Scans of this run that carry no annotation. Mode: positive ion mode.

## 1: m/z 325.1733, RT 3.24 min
M/Z	RA
121.101	3
123.042	3
124.077	10
126.091	4
132.079	4
136.075	43
143.089	4
145.101	3
149.093	3
164.070	100
165.074	13
177.089	4
179.073	3
182.081	19
184.134	4
205.046	4
235.136	3
265.109	4
323.147	6
323.208	4

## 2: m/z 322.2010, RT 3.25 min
M/Z	RA
121.103	7
124.076	7
136.077	41
164.070	100
165.075	7
204.138	13
218.156	6
225.102	6
265.119	9
281.116	7
283.115	6
285.041	6
286.184	6
304.168	6
322.199	20

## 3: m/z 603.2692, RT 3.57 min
M/Z	RA
227.060	20
228.061	2
245.070	43
246.073	3
263.081	72
264.083	6
281.091	4
415.165	100
416.168	21
417.170	3
433.172	6

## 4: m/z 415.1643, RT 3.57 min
M/Z	RA
123.043	3
153.020	3
171.032	2
189.043	3
191.038	3
207.048	2
209.049	16
227.060	57
228.061	6
245.070	100
246.076	8
255.122	2
263.081	68
264.082	6
265.080	3
281.091	4
415.163	6

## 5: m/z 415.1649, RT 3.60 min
M/Z	RA
153.042	4
189.047	6
197.056	4
209.050	25
209.080	6
227.060	60
245.071	100
246.075	14
255.122	5
263.081	70
264.086	12
267.126	7
281.093	9
283.114	5
415.166	9

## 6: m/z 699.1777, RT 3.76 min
M/Z	RA
197.130	3
267.115	4
295.098	3
325.075	4
326.078	3
343.083	12
348.182	10
353.099	5
361.100	4
366.189	8
367.211	22
368.179	3
368.207	5
369.067	42
369.187	3
369.238	3
370.073	3
371.059	3
372.108	3
383.214	3
387.077	100
388.082	29
389.084	3
390.076	3
404.058	3
405.088	5
699.176	6

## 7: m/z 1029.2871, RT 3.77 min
M/Z	RA
353.104	4
369.066	30
370.066	9
375.079	13
385.041	4
387.076	91
388.078	24
699.175	100
700.176	41
701.193	8
702.162	4

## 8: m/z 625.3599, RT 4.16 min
M/Z	RA
289.944	3
331.957	3
344.173	5
351.963	2
393.969	3
413.976	3
415.973	2
455.991	2
457.984	2
468.249	14
469.254	4
475.996	3
477.991	5
540.006	14
541.009	2
558.016	5
593.335	10
594.338	4
622.029	100
623.032	22

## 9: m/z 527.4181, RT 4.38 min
M/Z	RA
100.076	18
102.066	4
114.092	14
138.064	7
153.058	4
171.149	13
197.077	5
197.167	5
199.178	7
216.205	7
221.118	4
223.096	4
253.071	5
261.108	4
265.112	5
270.204	4
285.127	4
291.111	10
298.238	22
299.241	8
309.124	4
327.140	5
467.385	6
509.403	7
525.272	6
525.318	5
525.439	100
527.417	68

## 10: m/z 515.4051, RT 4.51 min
M/Z	RA
97.065	2
123.041	6
123.079	2
128.109	3
137.058	3
138.065	2
180.139	4
181.085	2
182.116	4
187.188	2
195.101	4
198.149	2
200.129	2
209.079	2
215.177	8
216.161	2
243.103	2
253.114	2
259.200	32
260.208	7
267.120	2
293.212	11
294.209	2
311.143	2
457.336	2
479.379	2
499.280	2
515.407	100

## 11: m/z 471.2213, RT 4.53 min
M/Z	RA
86.097	13
105.068	10
123.041	27
154.120	13
156.100	10
165.057	18
179.069	14
181.084	21
183.115	12
187.154	11
187.177	12
197.078	10
199.144	10
208.096	10
209.077	25
211.092	13
215.148	10
215.175	100
216.176	22
223.096	15
267.120	24
281.138	13
302.162	20
341.153	13
349.124	10
376.284	36
469.236	19

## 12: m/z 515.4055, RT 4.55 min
M/Z	RA
123.041	9
123.080	9
126.126	4
144.089	9
157.017	5
181.078	4
182.118	5
188.078	4
191.067	4
193.082	4
195.102	4
197.074	5
209.079	7
211.094	5
215.177	7
223.101	6
251.125	5
259.203	37
260.206	5
267.122	6
271.113	5
293.214	12
307.153	4
400.251	5
425.364	4
477.366	5
513.387	20
515.403	100

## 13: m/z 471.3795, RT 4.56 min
M/Z	RA
86.098	5
112.074	4
113.062	2
123.043	3
128.072	3
128.107	3
137.059	2
139.078	2
159.117	3
161.131	2
179.102	2
181.082	5
187.179	4
209.077	6
211.101	3
215.176	56
216.180	6
223.093	3
254.110	2
267.117	4
289.119	3
291.209	3
301.162	2
327.142	2
376.285	6
451.350	3
469.365	5
471.381	100

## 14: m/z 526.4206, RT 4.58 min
M/Z	RA
114.090	5
137.057	5
138.068	5
181.083	4
183.060	4
193.085	4
197.080	4
199.181	12
209.077	12
216.206	5
267.118	5
283.117	4
296.150	4
301.092	4
311.149	7
315.049	4
331.081	38
332.090	8
467.386	8
468.381	5
480.338	4
524.336	4
524.403	13
526.423	100

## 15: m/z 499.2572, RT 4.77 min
M/Z	RA
123.043	3
181.083	2
231.091	2
239.094	2
251.094	7
257.107	3
267.121	4
269.106	38
270.109	6
287.117	64
288.121	10
305.127	100
306.132	14
307.135	3
323.136	14
324.146	3
499.259	15

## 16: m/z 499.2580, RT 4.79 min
M/Z	RA
121.058	4
123.042	6
137.059	4
139.006	3
165.056	4
179.069	4
179.106	6
181.082	5
197.079	4
209.082	5
221.078	4
231.091	5
251.095	11
269.106	53
270.107	6
287.120	71
288.124	12
289.115	5
295.192	4
305.127	100
306.131	13
309.129	4
323.137	20
386.271	6
479.385	5
497.244	5
497.394	9
499.261	13

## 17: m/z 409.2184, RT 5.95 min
M/Z	RA
97.065	2
109.101	2
121.101	3
123.044	3
155.012	4
156.020	2
173.044	2
181.084	3
193.079	3
193.126	3
223.097	3
238.253	100
239.257	20
256.265	25
257.270	4
336.232	8
337.240	4
392.256	7
393.269	2

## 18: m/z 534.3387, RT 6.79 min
M/Z	RA
97.067	3
107.087	3
121.061	4
123.042	6
123.081	5
133.086	4
137.056	8
149.059	3
153.055	3
155.065	4
181.091	5
193.084	6
195.102	4
197.081	8
203.056	4
237.115	4
245.116	4
251.124	5
254.150	4
255.122	4
277.143	4
307.156	3
534.337	100

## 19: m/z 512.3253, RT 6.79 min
M/Z	RA
111.079	4
123.039	10
123.081	4
137.057	6
137.096	4
174.075	5
177.088	6
179.103	5
181.083	17
193.083	7
197.077	5
209.075	9
225.069	4
235.131	4
237.108	11
239.089	6
255.233	5
263.130	5
311.142	5
312.290	7
323.149	4
509.261	4
512.324	100

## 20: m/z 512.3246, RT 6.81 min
M/Z	RA
111.046	4
123.041	15
123.116	6
124.044	4
133.100	4
139.005	4
179.067	11
181.083	4
195.102	7
197.077	9
207.098	5
209.079	11
219.135	4
237.107	7
249.113	4
251.087	5
253.108	4
253.140	9
267.121	6
277.145	4
293.134	4
325.163	5
512.324	100

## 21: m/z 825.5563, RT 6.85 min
M/Z	RA
133.086	6
137.058	5
163.073	4
182.088	3
195.099	5
197.076	6
209.078	5
211.096	3
219.057	3
223.094	3
233.081	3
239.122	3
253.103	4
255.119	8
271.115	3
277.146	3
279.153	3
281.135	3
295.149	3
296.184	3
309.157	3
313.125	3
467.232	2
483.249	3
823.481	4
825.555	100

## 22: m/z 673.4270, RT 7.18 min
M/Z	RA
123.041	15
137.058	9
164.081	4
181.083	7
183.064	4
193.051	4
195.099	6
197.076	7
210.114	3
237.112	11
253.100	6
255.122	5
283.151	4
295.158	3
297.128	5
306.185	3
309.131	4
311.146	6
313.164	6
323.137	5
325.125	4
325.168	4
329.163	4
369.182	4
385.175	5
429.205	5
671.334	4
673.423	100

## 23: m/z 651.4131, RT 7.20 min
M/Z	RA
89.059	7
99.079	5
115.074	7
121.103	7
123.041	15
133.086	10
137.056	7
177.087	7
181.085	8
209.078	9
209.114	5
235.130	5
237.114	12
279.119	5
295.154	6
307.160	7
309.169	8
311.145	10
323.148	6
351.177	7
351.254	7
353.199	4
365.197	5
585.371	5
649.448	28
651.411	100

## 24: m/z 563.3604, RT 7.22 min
M/Z	RA
123.041	10
123.078	7
125.058	4
137.060	4
179.068	9
181.083	8
197.079	4
209.079	7
211.105	4
223.094	4
224.099	4
237.111	4
251.121	6
255.120	7
265.104	8
267.115	5
275.199	4
279.117	7
281.138	4
283.116	4
295.115	8
307.195	4
329.172	4
339.140	4
495.273	4
523.269	4
561.397	51
563.357	100

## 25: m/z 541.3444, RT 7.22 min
M/Z	RA
121.062	5
123.042	23
123.081	12
133.087	7
137.057	14
138.062	6
149.057	5
155.073	8
157.087	5
179.102	8
181.083	5
193.081	4
195.098	8
197.076	9
205.083	5
223.097	6
235.132	8
237.109	9
251.125	6
267.119	5
279.119	5
309.208	5
325.157	4
335.185	5
351.177	7
539.276	11
539.326	6
541.346	100

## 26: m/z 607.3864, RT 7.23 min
M/Z	RA
111.082	6
123.040	11
124.048	6
137.056	10
163.069	7
179.068	7
181.086	6
197.081	10
211.093	11
221.118	6
251.086	7
255.115	10
265.105	7
265.138	8
269.133	5
295.116	8
307.114	6
307.188	7
309.175	6
309.201	9
311.148	8
321.245	14
322.246	10
323.149	7
327.147	6
605.329	8
605.422	42
607.385	100

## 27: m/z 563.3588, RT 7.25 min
M/Z	RA
111.082	5
121.065	5
123.042	11
123.081	7
131.071	5
181.085	18
193.040	5
193.080	8
195.101	6
197.079	17
207.101	6
209.077	9
223.095	6
235.140	6
267.120	5
277.139	6
283.111	5
307.149	5
561.397	39
563.357	100

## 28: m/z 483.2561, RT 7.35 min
M/Z	RA
99.080	4
113.058	6
121.064	12
123.041	20
123.081	6
137.058	6
163.072	10
181.084	7
195.098	6
197.076	5
209.077	11
219.105	4
237.106	14
253.101	4
255.115	5
265.142	4
267.120	5
293.137	11
295.114	7
295.152	9
333.174	5
367.173	4
423.192	4
481.228	6
481.299	8
481.365	100
483.258	8

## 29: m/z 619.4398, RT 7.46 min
M/Z	RA
123.041	3
125.990	4
137.059	5
139.072	3
181.084	4
197.078	4
209.077	5
265.108	4
287.948	4
289.943	5
291.937	3
329.156	4
331.957	6
351.964	7
352.936	4
393.971	16
394.969	3
395.968	5
413.977	10
415.975	6
455.989	17
457.988	5
475.990	13
477.988	35
540.008	77
541.000	6
558.017	23
619.439	100

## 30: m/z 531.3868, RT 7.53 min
M/Z	RA
97.064	3
123.041	12
137.059	9
139.074	3
149.058	3
165.055	3
179.071	4
181.085	8
183.060	3
193.086	4
197.080	4
209.080	3
211.094	4
234.157	2
243.087	3
251.122	3
253.101	3
255.123	9
267.119	3
269.138	3
271.113	5
285.129	3
309.132	2
325.161	3
329.159	3
529.351	2
529.385	3
531.388	100

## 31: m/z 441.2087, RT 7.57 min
M/Z	RA
109.101	30
113.060	22
121.063	18
123.042	100
123.083	25
132.089	17
135.118	20
174.991	22
179.069	45
181.085	45
183.062	28
193.085	34
195.099	28
197.078	31
205.081	20
209.076	37
223.093	39
235.133	36
237.111	37
237.146	27
239.091	37
251.118	25
255.125	30
267.125	25
281.140	21
309.165	23
311.151	17
439.204	31

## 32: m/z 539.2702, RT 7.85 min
M/Z	RA
123.043	3
137.059	2
153.052	2
177.089	2
181.087	2
193.082	1
197.077	2
209.079	2
221.117	1
223.097	3
235.131	2
237.112	4
249.115	1
279.118	2
293.136	3
295.150	2
307.158	2
311.151	1
351.142	2
367.165	1
466.235	2
479.246	1
480.250	4
495.285	2
510.219	2
537.266	2
537.380	1
539.267	100

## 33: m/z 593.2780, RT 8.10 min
M/Z	RA
97.064	7
121.061	4
123.041	13
125.020	4
137.057	14
177.089	4
181.086	6
183.064	4
191.064	4
195.099	7
197.076	7
221.113	4
237.108	4
251.123	5
255.124	5
291.123	4
307.155	4
311.147	4
329.162	5
351.200	4
476.246	4
490.264	4
533.253	6
534.252	6
591.255	7
591.297	5
591.403	5
593.274	100

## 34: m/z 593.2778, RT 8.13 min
M/Z	RA
123.041	14
123.118	4
135.080	4
137.056	6
163.077	5
165.047	4
181.085	8
183.062	6
197.078	8
209.078	11
223.090	6
235.133	6
237.110	4
239.087	4
279.121	5
293.132	5
311.142	4
313.165	4
323.149	4
369.191	5
433.332	5
533.253	21
534.256	6
591.259	9
591.296	8
591.372	7
591.420	8
593.275	100

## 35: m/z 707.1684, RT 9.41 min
M/Z	RA
121.064	8
123.042	26
137.058	17
139.076	8
164.080	9
177.089	8
181.083	17
195.098	9
197.078	32
209.080	13
211.098	9
221.113	10
223.095	14
235.129	9
237.110	23
253.106	10
253.141	8
255.123	11
295.153	14
329.155	22
341.161	10
385.183	11
387.199	8
401.211	8
403.194	9
705.376	10
705.485	9
707.168	100

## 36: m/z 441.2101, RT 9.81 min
M/Z	RA
121.063	26
123.041	100
137.058	32
138.063	11
151.074	10
163.072	13
165.052	22
177.089	16
179.069	26
179.105	21
181.084	43
183.064	16
193.083	30
195.101	27
197.079	18
209.078	19
223.092	26
225.071	11
235.130	20
237.110	49
237.142	11
251.124	33
253.103	13
255.121	42
267.119	21
295.151	38
311.147	23
439.234	21

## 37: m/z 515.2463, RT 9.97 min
M/Z	RA
121.063	29
123.041	100
137.057	40
138.064	16
163.073	20
165.049	17
179.070	21
179.104	14
181.084	60
183.063	25
193.082	21
195.100	44
197.077	58
209.080	26
223.094	27
237.109	42
251.125	16
253.106	19
253.139	21
255.122	40
267.119	28
269.135	16
271.114	18
293.138	22
313.160	15
325.157	17
385.177	14
513.258	22

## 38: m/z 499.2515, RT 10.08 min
M/Z	RA
121.061	22
123.041	100
137.057	43
139.073	15
163.072	16
165.051	15
179.069	33
179.106	21
181.083	59
193.086	16
195.100	35
197.078	38
209.077	25
221.114	17
223.094	31
235.128	31
237.110	59
239.087	16
251.125	24
253.106	18
253.141	14
255.118	23
267.121	26
295.149	26
309.131	14
369.189	15
497.271	23
499.249	22

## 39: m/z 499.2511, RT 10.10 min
M/Z	RA
121.061	23
123.042	100
137.057	30
165.051	21
177.088	20
179.068	25
179.105	30
181.083	87
183.063	25
193.084	43
195.100	40
197.078	35
209.078	26
221.115	25
223.095	43
235.131	27
237.109	79
239.088	16
251.126	28
253.105	21
253.143	19
255.119	34
295.150	36
309.133	17
309.169	29
325.159	16
497.271	19
499.250	21

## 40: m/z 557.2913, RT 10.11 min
M/Z	RA
123.041	100
137.058	25
177.087	17
179.070	16
181.083	65
183.063	31
193.083	22
195.100	46
197.079	45
209.079	47
211.094	25
221.109	19
223.095	37
235.130	28
237.109	56
239.124	19
251.126	29
253.140	21
255.120	33
267.119	25
293.171	16
295.151	43
307.152	16
309.127	18
311.147	26
555.275	20
555.310	18
557.294	30

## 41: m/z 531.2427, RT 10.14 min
M/Z	RA
123.042	100
137.058	59
164.081	16
165.052	26
179.068	20
181.085	64
183.063	19
193.083	27
195.099	33
197.081	64
209.079	30
211.095	29
221.117	19
223.094	28
237.110	30
239.125	14
249.109	14
251.127	18
253.103	19
255.120	48
269.138	24
283.117	25
323.145	17
339.177	19
403.193	15
529.262	25
529.355	20
529.460	36

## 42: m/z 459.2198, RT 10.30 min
M/Z	RA
97.065	16
121.063	17
123.042	100
124.088	14
125.022	14
137.057	90
138.063	19
165.051	20
179.068	28
179.103	21
181.082	43
183.062	75
193.083	23
195.098	29
197.077	45
197.113	14
209.077	20
211.093	14
221.116	13
237.111	25
253.107	14
253.142	14
255.119	90
269.135	43
329.159	44
401.222	14
403.286	20
457.307	17

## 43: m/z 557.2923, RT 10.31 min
M/Z	RA
123.041	100
137.057	42
164.081	20
179.068	27
179.104	18
181.084	64
183.063	18
193.084	30
195.099	61
197.079	64
209.079	48
221.114	24
223.094	33
235.131	24
237.110	59
239.123	26
251.128	23
253.143	23
255.122	25
267.122	32
269.134	28
279.157	19
283.114	20
295.152	49
309.167	25
311.147	32
369.188	24
555.280	28

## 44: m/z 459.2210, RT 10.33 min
M/Z	RA
121.061	33
123.041	100
123.080	19
124.046	11
137.058	60
139.072	18
165.053	18
179.071	17
179.104	21
181.085	43
183.063	43
193.083	23
195.101	31
197.078	42
209.080	18
211.093	13
237.107	16
239.091	14
251.125	18
253.105	20
253.142	17
255.120	89
269.133	31
295.148	13
329.158	24
403.282	11
457.315	12
457.345	12

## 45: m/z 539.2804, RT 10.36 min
M/Z	RA
123.042	100
137.057	44
165.052	25
177.090	22
179.068	39
179.105	26
181.085	60
193.083	36
195.100	64
197.079	27
209.081	23
221.115	33
223.096	25
235.128	27
237.111	79
251.124	35
255.121	29
263.126	22
267.122	20
279.121	27
293.133	20
295.151	58
335.185	22
351.177	25
409.219	19
537.264	24
537.335	26
539.280	26

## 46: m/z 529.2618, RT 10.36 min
M/Z	RA
121.061	18
123.042	100
137.058	64
165.053	18
177.089	19
179.067	27
179.105	20
181.085	41
183.064	21
191.066	16
193.081	28
195.100	32
197.078	48
209.078	56
211.094	23
223.094	17
237.111	25
251.124	18
253.105	23
255.122	52
265.103	16
267.120	36
283.113	16
311.146	19
325.161	16
341.157	17
527.282	17
529.268	19

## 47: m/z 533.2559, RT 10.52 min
M/Z	RA
121.063	14
123.042	100
137.058	52
163.074	16
165.052	25
177.087	16
179.068	34
181.084	51
193.083	17
195.100	21
197.078	40
209.079	18
211.094	39
223.094	22
235.129	17
237.106	24
253.144	14
255.121	59
271.114	23
295.151	13
311.148	19
329.157	19
343.175	14
403.198	15
531.282	19
531.395	32
531.489	47
533.259	28

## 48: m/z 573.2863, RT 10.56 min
M/Z	RA
123.041	100
137.057	54
179.069	22
181.084	82
193.083	22
195.100	44
197.079	65
209.078	38
211.093	38
223.090	26
235.130	29
237.110	38
239.089	19
239.125	20
251.128	23
253.105	28
253.141	17
255.119	63
293.136	19
295.153	32
311.145	26
313.162	17
325.162	22
329.157	39
571.274	31
571.310	20
571.502	50
573.283	24

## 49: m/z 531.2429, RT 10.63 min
M/Z	RA
123.041	100
137.057	50
163.074	14
179.068	29
179.105	22
181.085	43
183.064	25
193.083	35
195.099	38
197.078	70
209.079	43
211.094	32
221.116	15
223.093	34
237.110	42
239.125	19
253.104	17
255.120	48
267.119	26
269.136	22
271.118	22
283.116	15
311.147	24
325.165	17
329.160	17
339.175	14
529.264	22
529.427	24

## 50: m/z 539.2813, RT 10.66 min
M/Z	RA
123.041	100
137.057	17
163.074	20
177.090	24
179.069	23
179.104	26
181.084	68
193.082	21
195.098	53
197.079	31
209.077	40
223.095	26
235.131	37
237.111	71
251.125	39
253.104	20
255.118	25
277.143	16
279.119	30
279.158	17
293.138	32
295.116	17
295.152	42
351.174	22
409.220	17
536.277	19
537.277	25
537.336	18

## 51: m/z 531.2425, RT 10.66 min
M/Z	RA
121.062	21
123.042	100
137.057	58
165.053	19
179.069	30
179.105	20
181.083	57
183.065	33
193.083	32
195.098	40
197.078	52
209.078	51
211.093	39
223.095	23
237.110	44
237.147	15
251.123	28
253.104	29
253.142	16
255.120	81
267.122	26
271.114	24
283.116	23
295.152	21
323.146	18
329.155	20
529.269	22
529.415	26

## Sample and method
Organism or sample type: Ceratotherium simum simum
Instrument: maXis
Preparation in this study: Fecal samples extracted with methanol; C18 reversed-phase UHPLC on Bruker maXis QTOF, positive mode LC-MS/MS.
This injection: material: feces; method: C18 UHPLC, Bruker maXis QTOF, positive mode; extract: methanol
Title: SD Zoo - Rhino fecal samples 2019 - QTOF
Tags: rhino, transition, fecal metabolome
